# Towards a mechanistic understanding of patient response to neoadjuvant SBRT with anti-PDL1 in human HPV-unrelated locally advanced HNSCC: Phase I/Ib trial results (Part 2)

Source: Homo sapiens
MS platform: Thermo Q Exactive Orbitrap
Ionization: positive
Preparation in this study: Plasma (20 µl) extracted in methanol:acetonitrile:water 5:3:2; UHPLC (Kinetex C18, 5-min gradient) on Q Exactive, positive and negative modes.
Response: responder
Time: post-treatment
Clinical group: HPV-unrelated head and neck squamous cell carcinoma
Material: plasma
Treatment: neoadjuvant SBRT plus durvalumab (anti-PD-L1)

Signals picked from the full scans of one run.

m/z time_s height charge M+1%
322.931 40 3.8e5 - -
156.877 40 3.7e5 - -
214.006 40 3.6e5 - -
250.996 40 3.2e5 - -
436.883 40 3.1e5 - -
170.854 40 2.9e5 - -
222.888 40 2.7e5 - -
185.960 40 2.5e5 - -
214.058 40 2.5e5 - -
142.901 40 2.4e5 - -
172.852 40 2.3e5 - -
142.048 40 1.5e5 - -
276.985 40 3.5e5 - -
79.042 40 3.5e5 - -
238.862 40 1.9e5 - -
138.055 40 3.6e5 - -
170.033 40 3.0e5 - -
434.973 40 2.9e5 - -
279.056 40 2.1e5 - -
138.052 41 3.6e5 - -
390.990 41 2.9e5 - -
141.066 41 2.8e5 - -
171.076 41 2.4e5 - -
369.009 41 2.3e5 - -
117.067 41 2.1e5 - -
479.002 41 2.1e5 - -
179.048 41 1.7e5 - -
187.058 41 3.8e5 - -
175.108 41 3.8e5 - -
217.155 41 3.4e5 - -
271.089 41 3.2e5 - -
943.224 41 3.2e5 - -
122.096 41 2.9e5 - -
389.988 41 2.7e5 - -
172.133 41 2.5e5 - -
527.071 41 2.5e5 - -
134.027 41 2.4e5 - -
143.118 41 2.4e5 - -
173.092 41 2.2e5 - -
224.128 41 2.1e5 - -
749.110 41 1.3e5 - -
329.095 41 1.3e5 - -
101.060 41 8.1e4 - -
263.124 41 3.9e5 - -
103.955 41 3.7e5 - -
226.045 41 3.6e5 - -
148.043 41 3.4e5 - -
159.028 41 3.4e5 - -
88.039 41 3.2e5 - -
104.053 41 3.2e5 - -
252.971 41 3.2e5 - -
142.086 41 3.1e5 - -
282.119 41 3.0e5 - -
219.098 41 3.0e5 - -
209.092 41 2.9e5 - -
529.089 41 2.9e5 - -
262.164 41 2.9e5 - -
161.064 41 2.8e5 - -
119.083 41 2.8e5 - -
189.123 41 2.8e5 - -
307.112 41 2.7e5 - -
267.058 41 2.6e5 - -
230.990 41 2.6e5 - -
178.086 41 2.5e5 - -
212.999 41 2.3e5 - -
162.058 41 2.2e5 - -
157.097 41 2.1e5 - -
472.994 41 2.1e5 - -
162.050 41 2.0e5 - -
245.077 41 2.0e5 - -
149.060 41 1.9e5 - -
131.049 41 1.9e5 - -
121.040 41 1.9e5 - -
391.986 41 1.9e5 - -
258.980 41 1.9e5 - -
175.511 41 1.9e5 - -
247.128 41 1.8e5 - -
176.066 41 1.7e5 - -
375.993 41 1.7e5 - -
134.045 41 1.7e5 - -
551.070 41 1.6e5 - -
174.149 41 1.5e5 - -
463.088 41 1.1e5 - -
240.102 41 1.0e5 - -
91.054 41 8.2e4 - -
210.061 42 3.4e5 - -
310.977 42 2.3e5 - -
262.127 42 1.9e5 - -
210.050 42 1.8e5 - -
162.076 42 1.6e5 - -
103.054 42 1.4e5 - -
297.108 42 1.4e5 - -
263.087 42 1.2e5 - -
124.087 42 1.0e5 - -
573.048 42 9.0e4 - -
135.003 42 3.7e5 - -
132.987 42 2.6e5 - -
146.060 42 2.4e5 - -
151.035 42 2.3e5 - -
233.113 42 1.9e5 - -
